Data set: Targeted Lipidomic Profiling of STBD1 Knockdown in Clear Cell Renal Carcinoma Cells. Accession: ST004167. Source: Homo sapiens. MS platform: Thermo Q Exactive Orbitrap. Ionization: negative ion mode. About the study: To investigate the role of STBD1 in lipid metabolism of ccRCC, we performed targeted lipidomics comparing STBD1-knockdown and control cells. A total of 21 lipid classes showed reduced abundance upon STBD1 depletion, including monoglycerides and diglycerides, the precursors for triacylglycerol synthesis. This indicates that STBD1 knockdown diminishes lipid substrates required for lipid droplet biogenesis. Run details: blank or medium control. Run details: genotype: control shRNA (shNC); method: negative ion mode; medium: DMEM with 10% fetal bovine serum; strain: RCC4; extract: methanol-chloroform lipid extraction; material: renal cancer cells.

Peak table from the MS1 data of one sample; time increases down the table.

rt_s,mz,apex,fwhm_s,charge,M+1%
383,621.438,1.4e4,6,-,-
383,844.571,1.2e4,41,-,-
383,563.834,1.1e4,26,-,-
384,861.490,2.5e4,21,-,-
384,248.984,1.9e4,47,-,-
384,1167.701,1.4e4,6,-,-
384,693.471,1.4e4,14,-,-
388,929.478,1.5e4,19,-,-
388,869.534,1.1e4,27,-,-
389,881.519,8.4e4,9,1,55
389,297.208,1.1e4,39,-,-
389,579.842,1.1e4,17,-,-
391,687.404,2.9e4,8,-,-
391,714.423,1.6e4,6,-,-
391,862.494,1.4e4,22,-,-
391,214.145,1.4e4,74,-,-
391,207.139,1.3e4,56,-,-
391,689.402,1.1e4,6,-,-
392,255.160,2.1e4,39,-,-
392,260.874,1.4e4,10,-,-
392,1365.975,1.3e4,58,-,-
392,230.956,1.1e4,42,-,-
394,719.487,1.1e5,15,1,37
394,1490.759,8.1e4,8,1,78
394,955.493,5.0e4,23,-,-
394,888.510,4.6e4,21,-,-
394,1558.748,4.5e4,8,1,67
394,1235.989,1.7e4,16,-,-
394,255.197,1.7e4,19,-,-
394,758.535,1.6e4,17,-,-
394,787.475,1.6e4,8,-,-
394,772.512,1.6e4,8,-,-
396,756.519,1.9e4,21,-,-
396,281.249,1.3e4,29,-,-
396,333.136,1.2e4,19,-,-
396,945.464,1.1e4,13,-,-
396,332.922,1.1e4,37,-,-
397,1091.467,2.2e4,18,1,74
397,279.857,1.9e4,19,-,-
397,355.158,1.8e4,34,-,-
